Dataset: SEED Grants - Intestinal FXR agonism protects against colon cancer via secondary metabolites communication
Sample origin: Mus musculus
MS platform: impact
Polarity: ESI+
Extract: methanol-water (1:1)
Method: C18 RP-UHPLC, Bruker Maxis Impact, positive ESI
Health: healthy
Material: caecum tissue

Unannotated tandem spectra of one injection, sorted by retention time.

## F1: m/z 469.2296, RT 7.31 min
peak_mz = 177.0762, 181.0116, 182.0947, 183.1026, 184.1060, 191.0030, 196.0912, 197.1183, 198.1220, 209.0819, 210.0829, 211.1273, 294.3148, 295.3160, 312.3227, 337.2045, 466.2902, 467.2873, 467.3292
Abundance = 29, 23, 106, 1000, 31, 27, 378, 148, 37, 150, 36, 25, 116, 93, 41, 26, 29, 24, 26

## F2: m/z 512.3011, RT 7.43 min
peak_mz = 184.0725, 196.1118, 197.1181, 198.1212, 210.1274, 211.1336, 212.1371, 239.1646, 512.3013
Abundance = 26, 24, 341, 41, 67, 1000, 143, 32, 237

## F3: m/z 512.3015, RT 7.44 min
peak_mz = 104.1083, 184.0733, 196.1125, 197.1180, 198.1217, 210.1279, 211.1336, 212.1373, 225.1485, 239.1658, 512.3015
Abundance = 28, 59, 27, 345, 36, 84, 1000, 153, 27, 47, 189

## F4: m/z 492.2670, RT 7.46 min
peak_mz = 183.1025, 184.1062, 195.1012, 196.1100, 197.1155, 210.1258, 211.1345, 212.1371, 237.1133, 355.6995
Abundance = 238, 48, 163, 34, 36, 65, 1000, 107, 23, 24

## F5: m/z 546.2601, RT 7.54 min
peak_mz = 183.0985, 196.1131, 197.1183, 198.1216, 210.1268, 211.1337, 212.1366, 288.1584, 335.1840, 362.2046, 362.7067, 363.2104, 363.7133, 442.2719, 443.2620, 496.2753, 497.2764, 498.2908, 499.3010, 513.2709, 514.2795, 515.2888
Abundance = 32, 40, 345, 39, 52, 1000, 191, 33, 27, 46, 232, 96, 52, 37, 38, 139, 62, 35, 30, 31, 332, 90

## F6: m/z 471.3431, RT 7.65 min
peak_mz = 115.0764, 133.0349, 150.0682, 151.0060, 151.1099, 153.0760, 179.0356, 181.0846, 183.1024, 184.1037, 195.0975, 197.1152, 198.1243, 211.1359, 231.0617, 231.1058, 286.0867, 321.2735, 322.2769, 332.1650, 435.2867, 471.3398
Abundance = 70, 51, 61, 51, 52, 51, 64, 53, 1000, 116, 51, 291, 80, 111, 59, 57, 55, 366, 146, 53, 52, 948

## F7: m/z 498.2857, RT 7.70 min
peak_mz = 195.1040, 197.1180, 198.1212, 210.1247, 211.1335, 212.1370, 213.1421, 482.2547, 483.2501, 484.2619, 498.2811
Abundance = 24, 338, 60, 82, 1000, 166, 25, 132, 60, 23, 67

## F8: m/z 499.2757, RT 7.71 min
peak_mz = 196.1114, 197.1179, 198.1214, 210.1263, 211.1335, 212.1363, 362.7073, 482.2558, 483.2582
Abundance = 31, 339, 52, 121, 1000, 148, 26, 144, 45

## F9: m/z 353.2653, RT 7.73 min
peak_mz = 131.0009, 140.9867, 142.9989, 145.0148, 149.0088, 154.9971, 156.9835, 157.0164, 161.0095, 169.0119, 170.9970, 174.9893, 176.9839, 181.0521, 185.0107, 186.9991, 189.0044, 191.0024, 199.0284, 203.0220, 311.1841, 329.2019
Abundance = 563, 307, 503, 225, 405, 210, 222, 799, 243, 238, 768, 698, 325, 427, 850, 213, 1000, 510, 580, 604, 233, 238

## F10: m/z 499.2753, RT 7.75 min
peak_mz = 116.9951, 140.0677, 155.0119, 195.1000, 196.1140, 197.1167, 198.1207, 210.1256, 211.1336, 212.1371, 213.1452, 482.2560, 497.2740, 497.3465
Abundance = 22, 20, 44, 37, 72, 457, 70, 168, 1000, 99, 27, 151, 25, 34

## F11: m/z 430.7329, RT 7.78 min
peak_mz = 151.0757, 179.0884, 195.1042, 195.1361, 196.1093, 197.1187, 198.1194, 210.1279, 211.1337, 212.1388, 235.0969, 236.1023, 237.1101, 246.1524, 308.9709, 317.1767, 345.1699, 346.1716, 380.1520
Abundance = 52, 31, 54, 21, 91, 43, 20, 103, 1000, 108, 566, 86, 43, 21, 26, 58, 155, 22, 31

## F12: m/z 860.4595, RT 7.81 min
peak_mz = 117.0760, 195.0994, 195.1179, 197.1193, 210.1277, 211.1334, 212.1370, 243.1114, 511.6023, 587.3281, 588.3284
Abundance = 21, 39, 25, 59, 119, 1000, 109, 25, 20, 104, 31

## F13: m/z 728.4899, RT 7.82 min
peak_mz = 135.1219, 148.0499, 164.9976, 186.0786, 193.0779, 268.8207, 295.9980, 306.1453, 321.1837, 333.2755, 336.1544, 355.2656, 383.0266, 441.7386, 447.1713, 457.3729, 488.3458, 543.1553, 620.1435, 653.0026, 725.4863, 728.4903
Abundance = 15, 8, 9, 10, 8, 8, 8, 9, 10, 9, 10, 9, 8, 8, 7, 12, 20, 7, 10, 8, 14, 1000

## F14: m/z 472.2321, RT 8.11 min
peak_mz = 118.0644, 153.1115, 159.0851, 171.0160, 183.1020, 184.1036, 186.8364, 191.0923, 191.1689, 197.1208, 198.1181, 211.1351, 246.8150, 251.0521, 254.1296, 281.0873, 340.7543, 409.7717, 433.7816, 470.3165
Abundance = 35, 29, 30, 31, 1000, 228, 29, 27, 29, 219, 36, 55, 27, 53, 35, 29, 32, 32, 32, 37

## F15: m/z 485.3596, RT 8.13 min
peak_mz = 103.0566, 131.0898, 133.1021, 155.0885, 169.9868, 170.1030, 172.0113, 182.1129, 183.1047, 195.9996, 196.1107, 197.1196, 198.1219, 206.1307, 207.8653, 211.1316, 212.1017, 213.1160, 249.0582, 310.9964, 323.8385, 485.3583
Abundance = 19, 19, 21, 28, 18, 20, 19, 19, 24, 18, 35, 233, 48, 18, 18, 102, 22, 26, 18, 18, 17, 1000

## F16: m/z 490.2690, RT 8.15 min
peak_mz = 95.0864, 137.0938, 183.1014, 188.1142, 197.1176, 210.1300, 211.1321, 212.1367, 236.1436, 265.9817, 327.1678, 346.1927, 346.6893, 347.1883, 353.7021, 354.1971, 356.1862, 412.1780, 425.1477, 482.2556, 483.2624, 487.3277
Abundance = 50, 39, 73, 37, 193, 99, 1000, 178, 38, 44, 39, 86, 116, 49, 98, 73, 60, 81, 46, 308, 59, 40

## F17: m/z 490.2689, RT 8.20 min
peak_mz = 197.1169, 210.1276, 211.1335, 212.1376, 353.2027, 353.7020, 354.2032, 354.7027, 412.1770, 436.2474, 437.2573
Abundance = 39, 65, 1000, 108, 22, 134, 64, 20, 29, 60, 35

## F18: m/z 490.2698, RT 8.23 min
peak_mz = 197.1168, 210.1258, 211.1332, 212.1378, 221.1164, 274.1394, 353.7000, 354.1659, 354.2029, 354.7042, 412.1724, 435.2451, 436.2454
Abundance = 99, 70, 1000, 111, 31, 25, 132, 24, 65, 25, 40, 22, 43

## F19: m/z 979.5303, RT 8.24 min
peak_mz = 162.9069, 183.0998, 210.1249, 211.1333, 212.1379, 212.2061, 213.1433, 280.1252, 311.2390, 389.1003, 442.3263, 464.9775, 491.2023, 494.3307, 654.0494, 695.7009, 705.3900, 706.3940, 707.4024, 738.9127, 825.0604, 898.4415
Abundance = 46, 44, 173, 1000, 85, 50, 42, 40, 42, 38, 39, 42, 44, 45, 40, 58, 61, 485, 166, 45, 42, 48

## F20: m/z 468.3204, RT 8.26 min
peak_mz = 133.9734, 172.0502, 172.8786, 173.0520, 174.0595, 182.0946, 183.1002, 187.0366, 190.0593, 191.1064, 196.1100, 197.1169, 211.1312, 212.1501, 213.0894, 229.8995, 246.0824, 256.9214, 287.9161, 319.2588, 466.5411, 468.3219
Abundance = 28, 159, 29, 39, 35, 32, 130, 90, 38, 40, 43, 180, 42, 33, 38, 31, 30, 29, 32, 308, 38, 1000

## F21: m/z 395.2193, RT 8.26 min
peak_mz = 116.9811, 131.0003, 145.0157, 148.9632, 157.0175, 158.9953, 163.0262, 167.0372, 170.9953, 172.9891, 174.9903, 176.9870, 177.0009, 181.0528, 185.0143, 189.0045, 191.0068, 191.0178, 199.0257, 203.0198, 209.0826, 367.2002
Abundance = 165, 350, 188, 258, 258, 235, 281, 185, 208, 170, 1000, 327, 363, 191, 206, 903, 253, 314, 179, 337, 199, 219

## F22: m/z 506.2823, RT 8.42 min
peak_mz = 195.0987, 196.1080, 197.1178, 198.1215, 199.1260, 210.1259, 211.1335, 212.1368, 283.1568, 496.2693, 497.2778
Abundance = 21, 100, 406, 61, 27, 195, 1000, 224, 22, 125, 82

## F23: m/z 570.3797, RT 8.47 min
peak_mz = 196.1093, 197.1180, 198.1216, 210.1267, 211.1344, 212.1374, 263.1868, 570.3821
Abundance = 77, 521, 69, 87, 1000, 182, 28, 324

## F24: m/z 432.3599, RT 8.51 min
peak_mz = 118.0886, 122.0737, 123.0811, 137.1319, 150.0670, 151.0753, 152.0805, 155.0908, 175.0719, 177.0946, 189.0938, 191.1045, 191.1337, 192.1089, 205.1214, 211.1362, 218.1246, 219.1351, 226.8972, 324.8109, 414.3471, 415.3504
Abundance = 30, 30, 41, 54, 202, 1000, 151, 30, 66, 79, 46, 305, 30, 58, 42, 32, 31, 45, 33, 30, 474, 240

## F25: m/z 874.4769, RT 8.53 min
peak_mz = 210.1273, 211.1339, 212.1361
Abundance = 130, 1000, 139

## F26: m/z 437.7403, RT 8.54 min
peak_mz = 117.9643, 125.9771, 149.0098, 157.9695, 184.0723, 192.9934, 195.1020, 207.2118, 210.1290, 211.1345, 212.1364, 218.9009, 232.9338, 233.0201, 235.0974, 236.0972, 239.8826, 251.1341, 277.8595, 329.1723, 345.1721, 381.1621
Abundance = 57, 52, 48, 48, 75, 56, 65, 65, 250, 1000, 319, 61, 52, 49, 725, 93, 47, 66, 46, 48, 71, 48

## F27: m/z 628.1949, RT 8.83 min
peak_mz = 167.0528, 223.0652, 224.0628, 225.0436, 266.9989, 268.9776, 281.0488, 285.0141, 286.0049, 287.0028, 299.0639, 301.0548, 303.0169, 341.0227, 355.0717, 356.0695, 357.0714, 359.0320, 361.0274, 371.1007, 373.0852, 374.0808
Abundance = 151, 594, 121, 412, 93, 111, 320, 476, 115, 136, 1000, 92, 303, 135, 848, 354, 216, 505, 151, 114, 213, 101

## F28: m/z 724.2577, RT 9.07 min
peak_mz = 627.1675, 667.1998, 668.1984, 669.2009, 683.2323, 684.2343, 685.2308, 686.2353, 687.2089
Abundance = 23, 62, 26, 22, 1000, 369, 556, 82, 24

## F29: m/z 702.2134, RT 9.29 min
peak_mz = 223.0649, 224.0654, 225.0464, 239.0938, 266.9955, 281.0474, 285.0115, 297.0800, 299.0615, 300.0640, 303.0193, 355.0698, 356.0653, 357.0675, 359.0261, 360.0260, 371.0985, 372.0969, 373.0840, 429.0878, 430.0910, 431.0823
Abundance = 383, 147, 141, 105, 98, 117, 111, 99, 443, 160, 207, 1000, 231, 229, 366, 260, 227, 118, 138, 242, 130, 131

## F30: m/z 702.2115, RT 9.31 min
peak_mz = 167.0526, 223.0634, 225.0422, 239.0920, 281.0529, 285.0121, 287.0054, 299.0602, 300.0636, 301.0569, 303.0181, 341.0239, 342.0134, 355.0696, 356.0690, 359.0267, 360.0221, 361.0230, 371.0979, 373.0804, 429.0900, 445.1295
Abundance = 220, 570, 509, 109, 130, 253, 108, 930, 248, 105, 268, 136, 101, 1000, 160, 343, 240, 197, 305, 128, 291, 102
